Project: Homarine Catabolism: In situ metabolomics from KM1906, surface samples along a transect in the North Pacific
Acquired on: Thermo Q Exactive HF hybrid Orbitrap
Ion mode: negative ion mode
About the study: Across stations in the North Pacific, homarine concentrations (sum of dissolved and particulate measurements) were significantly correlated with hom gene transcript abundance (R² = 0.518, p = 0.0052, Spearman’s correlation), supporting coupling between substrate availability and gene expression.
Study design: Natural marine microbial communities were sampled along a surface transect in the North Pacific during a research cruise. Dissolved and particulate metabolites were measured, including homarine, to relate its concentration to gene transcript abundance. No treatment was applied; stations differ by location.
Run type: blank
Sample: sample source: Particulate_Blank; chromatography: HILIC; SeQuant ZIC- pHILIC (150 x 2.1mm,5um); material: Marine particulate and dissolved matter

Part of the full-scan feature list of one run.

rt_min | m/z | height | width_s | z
0.71 | 184.937 | 5.0e4 | 7 | -
0.73 | 227.141 | 9.3e4 | 14 | -
0.73 | 238.127 | 7.5e4 | 61 | -
0.73 | 143.070 | 5.4e4 | 10 | -
0.74 | 172.007 | 5.4e4 | 15 | -
0.76 | 132.056 | 3.2e5 | 4 | -
0.76 | 91.029 | 1.9e5 | 6 | -
0.76 | 120.056 | 1.9e5 | 3 | -
0.76 | 145.051 | 1.7e5 | 3 | -
0.76 | 134.035 | 1.1e5 | 18 | -
0.77 | 241.217 | 9.3e4 | 105 | -
0.77 | 101.023 | 7.3e4 | 31 | -
0.79 | 122.966 | 5.2e4 | 12 | -
0.82 | 61.017 | 1.4e5 | 18 | -
0.82 | 292.192 | 7.4e4 | 26 | -
0.84 | 61.115 | 1.4e5 | 16 | -
0.85 | 312.172 | 7.9e4 | 17 | -
0.85 | 93.017 | 6.0e4 | 24 | -
0.85 | 326.188 | 5.9e4 | 7 | -
0.88 | 78.966 | 1.8e5 | 99 | -
0.88 | 227.132 | 9.3e4 | 4 | -
0.90 | 155.946 | 6.6e4 | 16 | -
0.91 | 74.993 | 2.9e5 | 24 | -
0.91 | 474.286 | 7.9e4 | 20 | -
0.91 | 100.039 | 6.7e4 | 31 | -
0.91 | 76.990 | 5.9e4 | 26 | -
0.95 | 105.045 | 9.4e4 | 9 | -
0.95 | 120.056 | 9.3e4 | 7 | -
0.95 | 122.966 | 5.5e4 | 7 | -
0.95 | 121.051 | 5.3e4 | 10 | -
0.96 | 164.035 | 4.6e4 | 8 | -
0.98 | 269.249 | 7.7e4 | 65 | -
0.98 | 298.914 | 6.8e4 | 43 | -
0.98 | 156.943 | 6.2e4 | 22 | -
0.99 | 81.045 | 6.1e4 | 10 | -
0.99 | 71.013 | 5.7e4 | 14 | -
0.99 | 215.083 | 4.6e4 | 6 | -
1.01 | 75.993 | 7.1e4 | 13 | -
1.01 | 117.055 | 6.1e4 | 9 | -
1.02 | 248.080 | 9.0e4 | 45 | -
1.02 | 145.051 | 8.4e4 | 9 | -
1.04 | 73.028 | 3.3e5 | 112 | -
1.04 | 227.126 | 9.8e4 | 7 | -
1.05 | 212.018 | 1.3e5 | 24 | -
1.07 | 188.092 | 6.1e4 | 11 | -
1.07 | 61.036 | 5.5e4 | 7 | -
1.09 | 253.217 | 6.2e4 | 7 | -
1.10 | 471.943 | 6.7e4 | 9 | -
1.10 | 163.061 | 6.2e4 | 10 | -
1.10 | 254.013 | 4.9e4 | 6 | -
1.12 | 151.039 | 5.5e4 | 9 | -
1.13 | 114.019 | 7.6e4 | 11 | -
1.15 | 114.935 | 1.8e5 | 23 | -
1.16 | 227.123 | 8.9e4 | 9 | -
1.16 | 63.961 | 6.3e4 | 20 | -
1.18 | 212.017 | 1.3e5 | 24 | -
1.18 | 140.965 | 6.8e4 | 32 | -
1.18 | 66.008 | 5.5e4 | 9 | -
1.18 | 123.984 | 4.7e4 | 14 | -
1.20 | 87.008 | 6.6e4 | 7 | -
1.23 | 474.286 | 8.0e4 | 22 | -
1.23 | 93.017 | 4.8e4 | 19 | -
1.24 | 132.056 | 1.7e5 | 6 | -
1.24 | 68.013 | 1.6e5 | 11 | -
1.24 | 88.039 | 1.2e5 | 18 | -
1.24 | 65.013 | 1.0e5 | 10 | -
1.24 | 288.909 | 7.1e4 | 21 | -
1.24 | 195.905 | 6.2e4 | 9 | -
1.26 | 109.040 | 2.7e5 | 7 | -
1.26 | 107.035 | 2.4e5 | 9 | -
1.26 | 227.118 | 9.6e4 | 16 | -
1.26 | 292.192 | 7.2e4 | 15 | -
1.26 | 326.188 | 5.8e4 | 5 | -
1.28 | 76.990 | 6.1e4 | 10 | -
1.29 | 79.956 | 4.7e4 | 6 | -
1.31 | 111.019 | 5.2e4 | 8 | -
1.34 | 134.972 | 5.8e4 | 17 | -
1.35 | 112.998 | 6.7e4 | 20 | -
1.37 | 211.912 | 2.2e5 | 7 | -
1.37 | 61.017 | 2.1e5 | 11 | -
1.37 | 227.114 | 9.5e4 | 11 | -
1.37 | 276.932 | 6.6e4 | 8 | -
1.37 | 72.992 | 6.1e4 | 43 | -
1.37 | 283.630 | 5.7e4 | 16 | -
1.38 | 337.331 | 8.0e4 | 67 | -
1.38 | 101.023 | 4.9e4 | 5 | -
1.38 | 123.936 | 4.7e4 | 6 | -
1.40 | 311.169 | 3.0e5 | 130 | -
1.40 | 297.153 | 1.7e5 | 11 | -
1.40 | 155.946 | 6.1e4 | 19 | -
1.41 | 265.157 | 6.5e4 | 24 | -
1.43 | 61.000 | 2.8e5 | 34 | -
1.43 | 71.013 | 4.7e4 | 8 | -
1.45 | 212.132 | 1.6e5 | 42 | -
1.45 | 248.080 | 8.5e4 | 38 | -
1.45 | 279.127 | 7.2e4 | 5 | -
1.45 | 165.040 | 7.2e4 | 17 | -
1.46 | 144.964 | 4.5e5 | 6 | -
1.46 | 212.979 | 1.4e5 | 6 | -
1.46 | 209.085 | 1.3e5 | 6 | -
1.46 | 253.217 | 6.1e4 | 5 | -
1.48 | 168.989 | 2.6e5 | 5 | -
1.48 | 236.096 | 2.5e5 | 6 | -
1.48 | 251.096 | 1.1e5 | 6 | -
1.48 | 312.172 | 7.9e4 | 20 | -
1.48 | 61.036 | 6.6e4 | 12 | -
1.48 | 311.132 | 5.9e4 | 6 | -
1.49 | 227.201 | 2.1e5 | 24 | -
1.49 | 255.069 | 1.3e5 | 6 | -
1.49 | 277.145 | 8.7e4 | 8 | -
1.49 | 134.035 | 7.0e4 | 13 | -
1.49 | 219.175 | 5.6e4 | 7 | -
1.49 | 341.143 | 5.3e4 | 6 | -
1.51 | 297.146 | 3.0e5 | 7 | -
1.51 | 309.171 | 1.4e5 | 9 | -
1.51 | 195.905 | 6.9e4 | 10 | -
1.52 | 241.053 | 1.7e5 | 5 | -
1.52 | 241.144 | 1.3e5 | 12 | -
1.52 | 193.090 | 1.2e5 | 6 | -
1.52 | 339.904 | 8.8e4 | 24 | -
1.52 | 269.140 | 6.1e4 | 6 | -
1.54 | 263.048 | 1.9e5 | 6 | -
1.54 | 212.015 | 1.3e5 | 18 | -
1.54 | 229.144 | 1.2e5 | 8 | -
1.54 | 305.082 | 6.6e4 | 8 | -
1.54 | 114.019 | 6.0e4 | 15 | -
1.55 | 185.154 | 2.0e5 | 13 | -
1.55 | 201.149 | 1.1e5 | 11 | -
1.55 | 243.160 | 9.7e4 | 11 | -
1.55 | 143.070 | 5.7e4 | 10 | -
1.57 | 187.133 | 1.9e5 | 9 | -
1.57 | 118.991 | 1.8e5 | 5 | -
1.57 | 162.982 | 1.8e5 | 6 | -
1.57 | 292.192 | 8.4e4 | 8 | -
1.57 | 471.943 | 7.7e4 | 5 | -
1.57 | 135.044 | 5.1e4 | 15 | -
1.59 | 197.154 | 1.6e5 | 14 | -
1.59 | 169.086 | 7.3e4 | 19 | -
1.59 | 474.286 | 6.1e4 | 17 | -
1.59 | 276.932 | 5.9e4 | 8 | -
1.59 | 151.039 | 5.7e4 | 12 | -
1.60 | 227.038 | 1.9e5 | 6 | -
1.60 | 327.113 | 1.2e5 | 9 | -
1.60 | 253.144 | 1.1e5 | 9 | -
1.62 | 212.017 | 1.7e5 | 64 | -
1.62 | 213.149 | 1.5e5 | 9 | -
1.62 | 139.937 | 1.5e5 | 73 | -
1.62 | 360.155 | 8.2e4 | 7 | -
1.62 | 291.137 | 6.5e4 | 4 | -
1.63 | 61.017 | 4.1e5 | 10 | -
1.63 | 173.118 | 4.1e5 | 8 | -
1.63 | 61.001 | 2.0e5 | 11 | -
1.63 | 122.966 | 7.0e4 | 7 | -
1.65 | 221.082 | 4.4e5 | 7 | -
1.65 | 211.912 | 3.8e5 | 8 | -
1.65 | 212.235 | 2.7e5 | 8 | -
1.65 | 183.138 | 2.2e5 | 7 | -
1.65 | 199.133 | 1.6e5 | 9 | -
1.65 | 155.107 | 1.2e5 | 9 | -
1.65 | 195.139 | 1.0e5 | 10 | -
1.65 | 94.931 | 7.2e4 | 7 | -
1.65 | 146.096 | 4.9e4 | 7 | -
1.66 | 177.091 | 3.9e5 | 6 | -
1.66 | 61.017 | 2.1e5 | 8 | -
1.66 | 61.998 | 1.7e5 | 116 | -
1.66 | 212.240 | 1.2e5 | 6 | -
1.66 | 243.977 | 8.5e4 | 4 | -
1.66 | 123.975 | 5.9e4 | 36 | -
1.66 | 111.019 | 5.1e4 | 9 | -
1.70 | 227.129 | 9.2e4 | 21 | -
1.70 | 87.008 | 6.6e4 | 11 | -
1.71 | 107.035 | 4.1e5 | 4 | -
1.71 | 91.029 | 3.6e5 | 6 | -
1.71 | 132.056 | 2.8e5 | 6 | -
1.71 | 82.040 | 2.4e5 | 6 | -
1.71 | 82.029 | 2.3e5 | 12 | -
1.71 | 68.013 | 2.2e5 | 6 | -
1.71 | 92.024 | 1.9e5 | 7 | -
1.71 | 114.935 | 1.8e5 | 37 | -
1.71 | 123.055 | 1.5e5 | 6 | -
1.71 | 120.056 | 1.5e5 | 3 | -
1.71 | 201.113 | 1.4e5 | 45 | -
1.71 | 169.123 | 1.1e5 | 9 | -
1.71 | 80.011 | 1.1e5 | 48 | -
1.71 | 107.024 | 8.3e4 | 11 | -
1.71 | 234.044 | 8.0e4 | 5 | -
1.71 | 170.996 | 7.6e4 | 13 | -
1.71 | 72.992 | 6.8e4 | 19 | -
1.73 | 159.102 | 2.0e5 | 9 | -
1.73 | 180.045 | 1.0e5 | 7 | -
1.73 | 112.998 | 7.9e4 | 6 | -
1.73 | 197.118 | 7.5e4 | 7 | -
1.73 | 171.066 | 5.3e4 | 7 | -
1.74 | 213.022 | 2.4e5 | 6 | -
1.74 | 185.118 | 1.8e5 | 20 | -
1.74 | 189.091 | 9.4e4 | 8 | -
1.74 | 149.009 | 8.9e4 | 5 | -
1.74 | 253.217 | 7.4e4 | 17 | -
1.74 | 163.076 | 5.3e4 | 4 | -
1.76 | 153.022 | 1.9e5 | 8 | -
